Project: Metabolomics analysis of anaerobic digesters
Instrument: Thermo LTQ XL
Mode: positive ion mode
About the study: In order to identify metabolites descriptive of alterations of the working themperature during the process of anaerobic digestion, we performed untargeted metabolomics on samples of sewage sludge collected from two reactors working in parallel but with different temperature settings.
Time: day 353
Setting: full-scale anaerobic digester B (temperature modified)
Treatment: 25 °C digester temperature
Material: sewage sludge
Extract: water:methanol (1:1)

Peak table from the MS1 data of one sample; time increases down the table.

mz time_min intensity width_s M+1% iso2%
268.103 6.67 1.3e4 16 - -
112.895 6.68 2.2e4 41 - -
164.106 6.68 1.8e4 10 - -
101.069 6.68 1.3e4 7 - -
124.086 6.68 1.3e4 27 - -
59.061 6.68 1.1e4 15 - -
393.247 6.70 1.3e4 16 - -
228.268 6.71 2.1e5 9 11 -
81.988 6.71 1.3e4 21 - -
278.211 6.71 9.6e3 12 - -
151.096 6.71 8.4e3 15 - -
564.358 6.73 4.5e4 20 28 -
585.287 6.73 1.6e4 20 - -
164.107 6.74 1.4e4 6 - -
262.201 6.74 1.1e4 31 - -
218.211 6.76 5.9e4 15 - -
330.336 6.76 3.7e4 29 - -
111.066 6.76 1.1e4 17 - -
118.086 6.77 5.3e4 31 - -
165.109 6.77 3.5e4 9 - -
176.139 6.77 2.1e4 27 - -
286.310 6.79 8.7e3 12 - -
79.989 6.80 2.8e5 22 - -
104.992 6.80 9.8e3 17 - -
117.113 6.80 9.2e3 18 - -
246.206 6.82 1.1e5 35 - -
287.117 6.85 4.0e4 19 - -
372.347 6.85 1.6e4 17 - -
59.059 6.85 1.0e4 12 - -
114.091 6.86 1.7e4 5 - -
164.106 6.86 1.3e4 17 - -
186.221 6.88 1.1e5 8 - -
260.258 6.88 2.4e4 14 - -
192.159 6.88 9.6e3 15 - -
435.250 6.88 9.2e3 19 - -
601.282 6.90 8.8e3 22 - -
258.279 6.91 8.7e4 13 17 -
112.896 6.91 1.9e4 9 - -
231.245 6.93 1.6e4 9 - -
231.255 6.93 1.3e4 12 - -
316.196 6.94 1.6e4 22 - -
187.225 6.94 1.2e4 10 - -
120.966 6.94 9.5e3 7 - -
230.260 6.97 1.5e4 7 - -
244.227 6.97 1.1e4 16 - -
468.390 6.97 8.4e3 32 - -
230.252 6.99 4.5e4 12 - -
230.243 6.99 4.4e4 12 - -
230.234 6.99 1.3e4 10 - -
230.256 7.00 1.6e4 9 - -
303.141 7.00 1.0e4 17 - -
459.351 7.00 8.9e3 20 - -
337.126 7.01 1.2e4 41 - -
325.072 7.03 1.1e4 45 - -
146.094 7.03 8.6e3 26 - -
608.384 7.04 5.0e4 12 26 -
629.314 7.04 2.3e4 12 - -
334.274 7.04 1.5e4 14 - -
580.353 7.04 1.5e4 15 - -
562.342 7.04 1.4e4 13 - -
520.331 7.04 9.6e3 12 - -
435.250 7.04 9.4e3 22 - -
60.044 7.06 3.7e5 16 - -
502.373 7.06 3.4e4 94 - -
256.263 7.06 2.6e4 9 - -
274.237 7.06 1.2e4 12 - -
112.896 7.06 1.1e4 12 - -
255.279 7.06 1.0e4 10 - -
334.295 7.07 6.7e4 10 - -
287.117 7.07 5.8e4 12 - -
202.216 7.07 2.2e4 9 - -
358.368 7.09 2.0e4 51 - -
230.253 7.09 1.6e4 12 - -
306.264 7.09 1.6e4 13 - -
321.152 7.09 1.4e4 32 - -
630.316 7.09 8.7e3 9 - -
302.269 7.10 1.7e4 11 - -
590.425 7.10 1.5e4 19 - -
704.504 7.10 1.1e4 10 - -
302.305 7.12 1.2e5 14 21 -
165.109 7.12 4.5e4 13 - -
114.091 7.12 1.7e4 13 - -
335.299 7.12 1.1e4 14 - -
56.049 7.12 9.0e3 8 - -
130.159 7.13 1.4e5 29 - -
503.376 7.13 1.3e4 15 - -
79.989 7.15 3.3e5 7 - -
289.256 7.15 1.8e4 38 - -
81.987 7.15 1.7e4 5 - -
392.221 7.15 1.6e4 8 - -
679.491 7.15 1.6e4 4 - -
82.052 7.15 8.6e3 20 - -
438.379 7.16 1.2e4 35 - -
360.737 7.16 9.8e3 14 - -
606.369 7.18 1.5e4 26 - -
376.226 7.18 1.3e4 24 - -
287.116 7.19 6.5e4 8 - -
346.331 7.19 5.9e4 12 24 -
74.096 7.19 3.9e4 35 - -
286.274 7.21 9.8e3 12 - -
319.115 7.22 7.6e4 24 21 -
682.520 7.22 9.3e3 12 - -
60.044 7.24 4.1e5 12 - -
288.253 7.24 9.7e4 35 - -
298.186 7.24 7.1e4 27 16 -
214.216 7.24 9.9e3 7 - -
79.989 7.25 3.6e5 15 - -
105.042 7.25 8.4e3 10 - -
165.113 7.27 5.4e4 10 - -
228.232 7.27 3.8e4 20 - -
131.162 7.27 1.5e4 20 - -
627.298 7.27 9.0e3 8 - -
645.309 7.28 1.0e4 16 - -
81.044 7.28 1.0e4 20 - -
526.430 7.28 9.0e3 14 - -
652.411 7.30 3.6e4 13 38 -
390.357 7.30 2.2e4 11 - -
673.340 7.30 2.0e4 19 - -
146.094 7.30 1.4e4 16 - -
274.237 7.30 1.4e4 28 - -
279.170 7.31 8.7e4 25 15 -
269.080 7.31 1.2e4 15 - -
96.921 7.31 1.0e4 19 - -
755.431 7.33 1.4e4 20 - -
780.452 7.33 1.2e4 20 - -
360.737 7.34 2.7e4 4 - -
290.247 7.34 1.4e4 12 - -
250.180 7.34 1.1e4 9 - -
329.149 7.36 1.6e4 14 - -
244.227 7.36 9.1e3 9 - -
287.116 7.37 8.6e4 28 - -
264.195 7.37 1.4e4 9 - -
286.120 7.37 1.2e4 18 - -
268.103 7.37 1.2e4 13 - -
717.467 7.39 4.3e5 29 36 5
737.565 7.40 1.4e5 45 - -
340.259 7.40 1.1e5 13 37 -
361.229 7.40 3.1e4 19 - -
546.399 7.40 2.7e4 28 - -
434.383 7.40 2.4e4 6 - -
698.485 7.40 2.1e4 18 77 -
624.379 7.40 1.7e4 29 - -
350.207 7.40 8.7e3 23 - -
171.149 7.42 5.7e4 97 - -
265.154 7.42 3.1e4 14 - -
359.221 7.42 1.7e4 12 - -
341.262 7.42 1.4e4 9 - -
60.044 7.43 4.0e5 8 - -
370.295 7.43 1.7e4 37 - -
207.159 7.43 9.1e3 14 - -
738.568 7.44 5.7e4 45 28 -
376.342 7.44 2.4e4 7 - -
258.242 7.44 2.3e4 8 - -
399.358 7.44 1.7e4 7 - -
83.060 7.44 1.4e4 18 - -
378.239 7.44 1.4e4 10 - -
96.921 7.44 1.0e4 8 - -
123.091 7.46 3.3e5 34 - -
478.409 7.46 2.9e4 8 - -
358.270 7.46 2.9e4 17 - -
194.574 7.46 8.5e3 28 - -
753.435 7.47 3.3e4 32 39 -
361.731 7.47 1.8e4 7 - -
81.987 7.47 1.5e4 29 - -
398.002 7.47 1.5e4 27 - -
463.303 7.47 1.2e4 13 - -
60.044 7.49 4.0e5 10 - -
114.091 7.49 1.7e4 20 - -
262.201 7.49 1.5e4 34 - -
698.487 7.49 1.3e4 7 - -
268.095 7.50 9.3e3 11 - -
114.892 7.50 8.5e3 17 - -
717.366 7.52 1.8e4 11 - -
243.287 7.52 9.9e3 30 - -
60.044 7.53 3.9e5 5 - -
242.211 7.53 1.8e4 4 - -
164.106 7.53 1.7e4 25 - -
146.094 7.55 1.1e4 39 - -
326.068 7.55 9.2e3 12 - -
79.989 7.56 4.1e5 6 - -
165.109 7.56 7.2e4 14 - -
696.438 7.56 2.5e4 12 32 -
522.435 7.58 3.2e4 5 - -
358.367 7.58 1.5e4 20 - -
289.097 7.59 4.5e4 12 - -
122.096 7.59 3.6e4 8 - -
155.154 7.59 3.0e4 23 - -
178.133 7.59 2.2e4 10 - -
668.407 7.59 1.8e4 8 - -
343.295 7.59 1.4e4 14 - -
378.321 7.59 1.3e4 36 - -
178.125 7.59 1.2e4 15 - -
122.096 7.61 3.8e4 9 - -
196.952 7.61 1.0e4 10 - -
380.254 7.62 1.5e4 7 - -
685.518 7.62 8.4e3 5 - -
81.044 7.64 1.2e4 10 - -
242.211 7.64 1.1e4 9 - -
438.379 7.64 9.5e3 27 - -
161.107 7.65 5.8e4 7 - -
